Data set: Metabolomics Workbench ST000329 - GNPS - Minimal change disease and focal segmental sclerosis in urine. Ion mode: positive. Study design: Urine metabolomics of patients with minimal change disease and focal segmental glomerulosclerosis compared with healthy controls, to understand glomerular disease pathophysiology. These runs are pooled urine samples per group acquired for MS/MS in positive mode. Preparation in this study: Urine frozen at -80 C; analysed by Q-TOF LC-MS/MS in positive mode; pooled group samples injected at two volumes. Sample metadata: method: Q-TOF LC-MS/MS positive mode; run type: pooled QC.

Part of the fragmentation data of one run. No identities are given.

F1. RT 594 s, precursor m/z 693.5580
47.0509: 4; 83.9993: 3; 237.9836: 3; 307.2664: 11; 324.1806: 3; 325.2086: 33; 344.9662: 3; 375.1152: 4; 385.3281: 3; 409.0808: 3; 411.4192: 3; 560.7986: 6; 610.9773: 16; 693.5630: 100

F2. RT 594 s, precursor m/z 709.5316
88.0798: 100; 93.0663: 30; 124.8752: 27; 165.0897: 25; 247.1887: 27; 346.9054: 23; 381.3014: 42; 388.8549: 50; 512.4548: 24; 532.8128: 53; 586.6177: 31; 608.3921: 49; 673.1124: 23; 692.9586: 37

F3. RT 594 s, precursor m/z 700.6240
61.9106: 28; 85.1001: 19; 97.1067: 9; 105.0006: 45; 143.0137: 100; 143.1171: 8; 161.0227: 11; 194.0776: 14; 224.8589: 10; 388.0957: 9; 413.3017: 63; 486.6891: 8; 676.0765: 8; 700.6156: 13

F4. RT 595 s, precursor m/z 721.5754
45.9931: 6; 54.0602: 18; 59.0620: 20; 149.1288: 6; 224.9106: 4; 281.9142: 5; 397.2669: 19; 441.1355: 4; 445.2476: 4; 581.5243: 7; 596.8782: 4; 615.3185: 6; 640.2780: 4; 721.5785: 100

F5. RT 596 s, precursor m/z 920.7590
95.0841: 71; 147.1183: 38; 241.1904: 36; 293.2332: 17; 311.2487: 15; 451.2321: 29; 480.6703: 13; 575.4998: 100; 575.5900: 29; 599.4891: 22; 623.4995: 79; 647.5087: 38; 755.8054: 13; 903.7430: 16

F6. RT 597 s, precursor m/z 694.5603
59.0459: 11; 110.8554: 3; 177.1100: 9; 177.7886: 3; 189.1594: 5; 235.1113: 3; 287.1779: 3; 325.2447: 5; 326.2103: 18; 515.9318: 3; 540.4320: 3; 545.8221: 3; 605.0435: 4; 694.5622: 100

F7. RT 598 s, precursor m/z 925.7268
45.0432: 6; 97.8810: 2; 147.0759: 7; 197.8564: 2; 200.0602: 2; 208.0190: 2; 268.0580: 2; 278.8872: 3; 320.7565: 2; 595.5224: 2; 597.4445: 2; 745.7369: 4; 876.8236: 2; 925.7248: 100

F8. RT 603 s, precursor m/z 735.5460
125.1243: 47; 272.8847: 21; 274.0825: 15; 295.1183: 16; 371.6928: 14; 408.8239: 16; 421.6563: 14; 465.0805: 16; 553.3994: 37; 604.8613: 21; 612.2867: 15; 648.6200: 17; 715.7782: 14; 735.5496: 100

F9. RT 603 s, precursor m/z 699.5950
57.0673: 30; 59.0481: 17; 69.0738: 21; 95.0550: 25; 97.0988: 46; 105.0015: 81; 139.1465: 27; 197.2269: 38; 291.9154: 19; 294.3483: 18; 297.1536: 20; 357.2898: 33; 429.3048: 100; 689.8986: 21

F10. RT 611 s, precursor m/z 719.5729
132.1426: 5; 162.8007: 5; 168.2116: 9; 315.1624: 5; 325.7950: 5; 348.6652: 7; 351.2260: 27; 351.2993: 9; 385.4175: 7; 490.5096: 5; 645.8807: 5; 678.7390: 12; 684.5069: 5; 719.5701: 100

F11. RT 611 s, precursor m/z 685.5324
89.9989: 54; 95.0883: 60; 148.8703: 54; 178.1102: 50; 231.1639: 59; 295.1799: 86; 337.7220: 59; 386.8418: 51; 411.9902: 52; 468.4119: 100; 486.4723: 63; 506.8506: 59; 667.3124: 77; 667.5362: 50

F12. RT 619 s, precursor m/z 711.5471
70.9992: 34; 105.8748: 47; 167.1399: 36; 184.9363: 57; 325.8782: 41; 395.9996: 36; 436.1308: 37; 474.7719: 37; 509.8852: 35; 513.8896: 34; 582.8427: 100; 616.4577: 36; 682.3771: 53; 706.6017: 39
